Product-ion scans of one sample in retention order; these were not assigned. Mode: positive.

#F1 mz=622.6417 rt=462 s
strong (>30%): 604.3259 605.2990
medium (5-30%): 225.0224 302.1470 306.2018 324.1140 389.1434 407.1628 425.1958 476.3206 505.2504 506.2572 523.1844 549.2762 550.3323 551.2388 559.2904 560.3595 576.3186 577.2975 586.2917 587.3555 589.0084 594.3286 595.3441 604.9677 606.2460
weak (<5%): 477.3258

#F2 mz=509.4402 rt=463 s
strong (>30%): 410.1346 481.2177
medium (5-30%): 219.0887 247.1145 301.1672 311.2043 317.2038 346.1232 347.1572 362.1545 365.1523 411.1535 464.2085 465.1859 482.2765
weak (<5%): 235.1601 283.1038 302.1891 363.1837 366.0827 389.0781 438.1281 474.2810 480.4314 483.1733 490.2523 491.1389 492.2615

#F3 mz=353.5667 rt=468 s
strong (>30%): 165.0476 214.9566 285.0068
medium (5-30%): 166.0719 215.9960 217.0147 286.0500 286.9769 320.9982 322.0328 323.0190
weak (<5%): 254.9742 273.1207 293.0348 310.9669 336.9839 337.9530

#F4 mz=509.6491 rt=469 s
strong (>30%): 346.1196 410.1464 481.1876 491.2456
medium (5-30%): 247.0994 265.2284 270.0433 347.1237 362.1960 363.1502 365.1115 397.0486 411.1660 424.3972 439.2236 448.1548 449.1211 452.2346 464.1667 465.1819 467.1622 474.1516 475.2337 477.9916 482.1949 490.1519 492.2573 493.1246

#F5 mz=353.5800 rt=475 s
strong (>30%): 165.0379 214.9607 285.0072
medium (5-30%): 215.9623 216.9757 285.9951 286.9807 320.9879 322.9872
weak (<5%): 166.0213 293.0000 310.9837 321.9349

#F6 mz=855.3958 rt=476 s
strong (>30%): 425.1630 437.1525 438.1775 439.1759 663.1133
medium (5-30%): 440.1892 453.1258 463.1058 587.0720 641.0974 661.0873 664.0699 805.1028 823.1066 835.1494 837.1790
weak (<5%): 465.0863 483.0890 630.0188 645.0921 659.1875 689.0810 795.1354 806.1056 822.2800 834.1551 836.0773 838.1398

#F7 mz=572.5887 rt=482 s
strong (>30%): 536.2504 554.2897
medium (5-30%): 537.2869 544.3356 555.2645 556.3063
weak (<5%): 368.2408 386.1798 473.2137 518.1831 519.2539 526.4204 527.2775 536.8005 538.2827 545.3333

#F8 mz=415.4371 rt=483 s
strong (>30%): 239.0874 397.0576
medium (5-30%): 240.0643 285.0939 286.0997 397.9219 398.1147
weak (<5%): 267.0662 399.1265

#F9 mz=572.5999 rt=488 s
strong (>30%): 536.2798 554.2764 555.3024
medium (5-30%): 537.2513 538.2843 544.2335 555.9920 556.9487
weak (<5%): 256.1130 339.1045 407.9619 449.1779 509.2832 510.3042 511.0273 518.3263 519.3014 526.0625 527.3138 535.7089 539.0074 540.9241

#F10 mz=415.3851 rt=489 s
strong (>30%): 239.0720 397.0994
medium (5-30%): 240.0474 285.0772 396.2242 398.0836
weak (<5%): 267.1591 286.0472 359.1707 397.7376

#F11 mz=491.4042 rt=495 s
strong (>30%): 432.2698 473.3137 474.2626 475.2835
medium (5-30%): 192.9599 201.9835 264.0878 433.2542 456.2606 457.2877 476.3155
weak (<5%): 148.0044 202.9908 247.0722 253.1684 254.1367 265.0250 271.1198 292.0692 306.0671 414.1686 415.2341 431.2478 434.1881 459.1494 470.3762 472.1956 476.0815

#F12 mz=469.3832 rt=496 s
strong (>30%): 270.0710 299.2488
medium (5-30%): 171.0614 300.2052
weak (<5%): 143.0301 200.1904 271.0880 451.3067 467.1911

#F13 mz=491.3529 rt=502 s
strong (>30%): 473.2884 474.2854
medium (5-30%): 192.9969 264.0781 381.1141 432.2543 433.2484 456.2847 475.2631
weak (<5%): 201.9735 247.0243 413.3133 414.2521 431.3200 434.2549 476.2214

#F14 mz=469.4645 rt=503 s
strong (>30%): 270.0812 299.2352
medium (5-30%): 171.0266 271.1030 300.2347 452.2307
weak (<5%): 200.2397 451.4430 453.1146

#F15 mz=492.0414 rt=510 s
strong (>30%): 264.1101 434.2814 473.3373 474.2612 475.3214 476.3035
medium (5-30%): 193.0476 247.1362 265.1395 323.2323 432.2556 433.3272 435.2892 456.2067 458.1855 477.2397
weak (<5%): 263.1686 274.0833 292.0837 310.1699 322.2502 323.0079 345.4284 348.2405 381.0493 431.2133 458.3158 459.3969

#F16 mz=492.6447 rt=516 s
strong (>30%): 473.2895 474.2720 475.3002
medium (5-30%): 193.0100 264.0739 432.2867 433.3171 434.2352 456.2437 457.2404 476.2733 477.2498
weak (<5%): 151.9767 265.0399 292.0088 323.2395 414.2873 415.1787 431.2563 455.1869 463.2122 464.1013

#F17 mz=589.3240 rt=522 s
strong (>30%): 571.0173
medium (5-30%): 287.0122 287.9656 312.9749 469.0189 470.0500 510.9785 511.9949 529.0504 530.0288 557.0144 560.9938 572.0236
weak (<5%): 246.9833 259.0226 275.0478 288.9791 302.9973 327.0479 496.9797 501.0466 502.0091 512.9930 530.9975 539.0225 558.0005 562.0510 573.0810

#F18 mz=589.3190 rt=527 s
strong (>30%): 571.0299 572.0126
medium (5-30%): 259.0199 286.9911 287.9854 313.0223 511.0260 512.0386 529.0260 530.0178 531.0197 557.0045 560.9865 573.0824
weak (<5%): 230.9817 247.0357 274.9705 289.0009 327.0209 469.0132 469.9401 471.0232 483.0556 497.0062 501.0168 513.0529 543.0154 561.8968

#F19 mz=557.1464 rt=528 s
strong (>30%): 529.0271 530.0000
medium (5-30%): 497.0331 531.0160 555.2178
weak (<5%): 243.0274 270.9986 300.9901 453.0143 469.0464 497.9507

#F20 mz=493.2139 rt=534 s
strong (>30%): 346.1368 394.1438 465.2368 474.2671
medium (5-30%): 193.0299 247.0575 295.0688 301.1761 323.1649 349.1303 395.1306 432.2474 448.1779 449.3046 456.2117 466.2208 473.2783 475.2498
weak (<5%): 219.1034 264.1642 302.1725 347.0729 347.2580 393.4465 394.8209 422.2712 434.2058 476.2271

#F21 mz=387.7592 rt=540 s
strong (>30%): 165.0535 248.9100 250.9053 318.9623 320.9363
medium (5-30%): 249.9150 319.9593 354.9305
weak (<5%): 166.0886 257.1220 356.0052 356.9525

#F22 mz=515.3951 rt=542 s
strong (>30%): 497.0611 498.0377
medium (5-30%): 296.9512 309.1213 321.0308 353.0667 385.1651 429.0480 439.0226 443.0689 444.1640 453.0216 455.0914 469.0800 470.0480 471.2243 472.0488 473.1528 478.8900 487.2228 488.2959 491.1381 496.1874 498.2766 499.0681 499.3011 505.1139 513.2167

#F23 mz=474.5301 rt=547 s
strong (>30%): 202.0152 353.1728
medium (5-30%): 147.9951 160.0190 203.0167 204.0251 255.1555 268.1127 273.1418 354.1612 456.2048
weak (<5%): 149.1084 157.0550 159.0748 171.1381 173.0286 177.0500 185.1324 187.1056 199.1042 213.1048 227.1207 256.1243 274.1466 335.1665 336.1172 355.1659

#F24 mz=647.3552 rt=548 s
strong (>30%): 511.0930 553.0996 569.0715 571.1011 587.0784 588.0730 589.0289 629.0862 630.0871
medium (5-30%): 254.9731 509.1042 512.1102 513.0967 514.0983 527.1255 528.1860 529.0812 537.1079 554.1144 561.0568 570.0433 572.0967 590.0330 597.0338 597.9808 611.0610 628.0969 631.0793

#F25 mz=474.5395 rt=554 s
strong (>30%): 202.0149 353.1971
medium (5-30%): 148.0135 199.0992 203.0443 255.1695 268.0210 273.2255 335.1976 354.1578 360.2075 377.0005 446.2870 447.0340 456.2553 457.1114
weak (<5%): 145.0844 157.1066 159.1466 160.0405 161.0414 171.1013 203.9991 231.1441 267.1024 355.0735 374.1107 445.1543

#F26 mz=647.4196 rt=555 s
strong (>30%): 511.1087 571.0790 587.0564 588.0519 589.0480 629.0837 630.0869
medium (5-30%): 254.9854 479.0905 510.0919 512.1277 513.0510 553.0803 554.1531 555.0254 569.0999 570.1099 572.0830 585.0970 586.0377 590.0395 597.0597 598.0706 603.1235 615.0630 628.0825 631.0632 645.2634

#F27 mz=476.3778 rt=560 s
strong (>30%): 201.9703
medium (5-30%): 148.0555 202.9967 257.1707 258.1131 275.1906 458.2227
weak (<5%): 159.0552 160.0287 187.1481 201.0305 230.0330 276.2760 282.0629 337.1269 434.1840

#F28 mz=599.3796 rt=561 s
strong (>30%): 331.1351 385.0343 467.2046 537.2096 555.2068 559.0227 563.0544 567.1173 568.9613 580.3192 581.0946 582.1289 582.9872
medium (5-30%): 253.0015 286.1061 297.0381 402.1157 429.3657 442.9787 451.0534 461.5656 476.9950 506.1159 513.1993 535.0588 536.2169 553.1090 583.3027

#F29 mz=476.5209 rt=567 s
strong (>30%): 202.0311
medium (5-30%): 148.0004 187.1260 203.0399 257.1730 258.1603 275.2097
weak (<5%): 159.9884 161.1541 201.2223 215.1702 337.1887 434.2424 458.2615 459.3286 460.1692

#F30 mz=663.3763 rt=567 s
strong (>30%): 585.1075 587.0608 645.0728
medium (5-30%): 255.0158 509.0742 510.0864 511.1001 527.0859 537.0621 569.0955 570.0050 586.0734 588.0627 589.0808 603.0416 613.0867 614.1159 631.0109 644.0659 646.1389
weak (<5%): 227.0397 479.0973 480.1617 512.0474 513.1619 528.0497 555.0664 647.1569

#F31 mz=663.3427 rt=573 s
strong (>30%): 585.1005 587.0790 588.0580 645.0526
medium (5-30%): 255.0508 479.1817 509.1072 510.0617 511.0783 512.0874 527.0663 537.0696 569.0859 570.1208 586.1179 589.0184 603.0620 613.0492 613.9849 631.1038 644.0582 646.0771
weak (<5%): 227.0289 255.9820 375.1188 513.1383 555.0823 595.0165

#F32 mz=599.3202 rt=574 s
strong (>30%): 581.1407 582.1488
medium (5-30%): 535.1277 537.1954 553.1343 563.1833 567.1761 583.1668
weak (<5%): 284.2419 285.1828 417.1710 441.1977 461.0716 538.1822 554.0751 555.2307 564.0870 568.0616 580.0707

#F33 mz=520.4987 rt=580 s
strong (>30%): 184.0257 502.2978
medium (5-30%): 503.3009 504.2509
weak (<5%): 185.1098

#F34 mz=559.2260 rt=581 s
strong (>30%): 541.1136
medium (5-30%): 287.0500 395.0998 419.0985 421.1638 422.2141 424.1376 437.1406 465.1259 513.1814 515.1666 527.1593 542.1727 557.2430
weak (<5%): 337.1498 359.0545 391.0862 393.0657 420.1873 439.2308 443.2303 467.2916 489.2512 497.0025 499.2133 500.1878 514.0518 523.1497

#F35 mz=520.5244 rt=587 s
strong (>30%): 184.0669 502.3010
medium (5-30%): 254.0465 315.1700 365.0663 385.1076 408.1266 409.1631 461.2122 475.2421 476.2381 477.2058 493.1285 493.3277 501.0293 501.2226 502.9901 503.2921 504.4011 510.2652
weak (<5%): 185.0484 327.2408 374.0368 386.0476 436.0979 453.1568 491.0988 498.7889

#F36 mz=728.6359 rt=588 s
strong (>30%): 400.1107 442.2130 454.1582 455.1418 709.3154 710.3282
medium (5-30%): 201.9577 203.0278 401.1073 427.2460 443.1698 456.1250 476.2860 477.2631 596.9736 643.2803 644.3001 711.3297 712.3064
weak (<5%): 291.1646 295.1214 337.1753 577.2603 591.1765 664.0531 665.2927 669.2794 708.5002

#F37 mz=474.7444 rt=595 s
strong (>30%): 201.9700 353.1434
medium (5-30%): 147.9933 199.0898 202.9492 255.1530 257.1861 269.9907 275.2316 335.2243 380.9898 430.2192 451.3227 452.9965 456.2304 457.1643 458.2294
weak (<5%): 157.0672 159.9650 190.0529 191.1279 242.9524 354.1414 385.0845 446.0295 455.3852 459.2238 461.0831

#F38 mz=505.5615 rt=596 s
strong (>30%): 349.1273 489.2055
medium (5-30%): 299.1491 305.1349 350.1346 486.1199 487.1476 488.2189 490.2423
weak (<5%): 255.1752 278.0841 300.1629 348.1169 351.1201 446.2247 460.9930 487.3010 497.1469

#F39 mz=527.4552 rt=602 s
strong (>30%): 433.1002 509.1068
medium (5-30%): 291.1459 303.1216 311.0642 327.1676 341.1011 357.0909 367.0665 368.9939 387.0734 405.1096 407.0882 413.1424 427.1908 434.0765 435.1265 441.1119 447.0949 453.0987 459.0918 463.1447 471.0494 481.1176 485.1012 491.1266 499.1363 510.0827

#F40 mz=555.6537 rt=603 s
strong (>30%): 539.1433
medium (5-30%): 333.1147 423.0680 439.0245 450.0565 469.0277 493.0338 511.2578 513.1011 525.0298 526.0557 536.2091 537.2682 538.3991 542.5193
weak (<5%): 313.3683 405.1001 461.0671 493.2382 494.2951 496.9959 508.7852 512.1171 512.3198 529.0311 535.7405 543.6155 550.2990

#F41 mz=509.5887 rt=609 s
strong (>30%): 385.1145 441.1925 453.1671
medium (5-30%): 198.0927 266.1002 373.1263 374.1340 386.1272 442.1996 454.1601
weak (<5%): 183.0918 196.1025 199.1109 242.0931 254.0097 310.0630 322.0629 397.0917 439.1471 440.2751 443.1955 455.1912

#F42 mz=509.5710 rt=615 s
strong (>30%): 385.1023 441.1696 453.1391
medium (5-30%): 198.1125 266.1915 373.1234 386.1285 397.0895 442.1739 454.1768
weak (<5%): 196.1135 199.0959 210.1078 242.0037 254.0780 267.1922 310.1262 374.1152 439.2706

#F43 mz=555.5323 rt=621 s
strong (>30%): 259.2663 301.1639 467.1554 511.1194 525.0037 525.9896 528.9752 537.1626 539.0601
medium (5-30%): 222.1603 270.0757 275.0722 311.9822 361.1117 417.0409 423.1526 428.8030 474.1166 476.2958 495.1186 508.8039 509.0414 511.2778 515.0847 526.3079 537.5936 538.0548 538.4827

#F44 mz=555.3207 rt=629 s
strong (>30%): 392.9062 467.1393 469.1774 511.2439 529.1226 537.2222 539.1519
medium (5-30%): 238.1156 273.0261 362.2189 371.1617 405.0463 417.0843 428.1275 429.0534 429.3420 471.8033 475.0987 484.1476 488.9606 493.2403 512.8063 513.0545 524.9688 526.1136 541.5256 546.8660 551.3981

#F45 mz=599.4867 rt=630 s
strong (>30%): 555.2306 582.4290 583.4547
medium (5-30%): 243.1288 283.3030 366.1729 379.1548 444.1755 450.2297 467.1209 468.2334 477.0785 478.0794 479.0962 483.1230 511.2167 511.6797 513.2286 521.2213 537.1668 551.9948 552.2587 554.1198 556.2710 565.4146 580.3165 581.0635 584.3861

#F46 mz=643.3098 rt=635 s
strong (>30%): 435.0506 485.0637 493.3551 511.1969 555.2062 556.2178 582.2152 599.2828 623.3162 624.3815 625.3802 626.2361
medium (5-30%): 196.1508 227.1313 329.7742 361.1710 421.1803 429.2574 436.1473 486.1486 530.9189 534.1155 537.1398 543.1008 602.1962 602.8973 606.9105 624.7431

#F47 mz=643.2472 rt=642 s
strong (>30%): 643.2495
medium (5-30%): 196.0245 517.2988 517.4491 529.2708 556.1201 561.3441 581.2433 595.0440 599.2562 624.3973 625.3219 626.3008 627.1342
weak (<5%): 451.3057 460.0661 483.3066 518.3764 524.0507 528.1232 541.9594 546.5465 555.2959 562.3444 598.7363 600.3127 609.3260 612.3408

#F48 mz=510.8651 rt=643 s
strong (>30%): 441.1600 453.1684
medium (5-30%): 198.0839 217.0300 227.1760 266.1122 371.1237 373.1297 377.3000 385.1338 386.0718 442.1439 454.2056 493.2787 494.2969
weak (<5%): 196.0791 199.0782 212.2076 378.2690 383.0278 397.1191 443.1201 455.2167 467.2664 489.5699 492.1678 495.3174 495.9855

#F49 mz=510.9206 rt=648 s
strong (>30%): 377.2917 441.1876
medium (5-30%): 198.0878 373.1234 378.3005 379.2521 385.1252 397.1237 442.1498 453.2332 454.1691
weak (<5%): 199.1258 371.0354 374.1481 455.1238 467.2492 468.4060 491.3233 493.3039 495.2412

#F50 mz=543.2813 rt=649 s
strong (>30%): 272.0319 525.0297
medium (5-30%): 242.9949 272.9993 393.3356 409.3063 487.0363 497.0612 500.9901 511.1083 524.0104 524.2121 526.0824 527.0066 528.1111
weak (<5%): 271.0644 421.0185 458.0725 460.1279 464.9529 480.9314 493.0741 511.9942 515.0168 516.1022 523.3708 526.4879 527.3719

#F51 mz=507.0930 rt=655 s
strong (>30%): 299.1301 349.0838 381.1584
medium (5-30%): 192.9528 229.0616 243.0944 300.1271 350.0947 351.0981 421.1780 489.2124
weak (<5%): 170.9933 259.1272 287.1174 301.0648 348.0280 382.1140 422.1867 451.0844 487.2340 488.2888 490.2047 491.0907

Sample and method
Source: Fungi
Instrument: amaZon X
Preparation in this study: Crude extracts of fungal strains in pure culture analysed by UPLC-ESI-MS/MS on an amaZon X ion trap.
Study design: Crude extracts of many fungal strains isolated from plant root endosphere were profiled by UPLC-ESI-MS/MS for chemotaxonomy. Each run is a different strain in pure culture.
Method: UPLC-ESI-MS/MS, amaZon X
Setting: root endosphere isolate
Material: crude extract of pure fungal culture
Title: Metabolomics-based chemotaxonomy of root endophytic fungi - UPLC-ESI-MS/MS dataset
Keywords: Endophytes, Fungi
Accession: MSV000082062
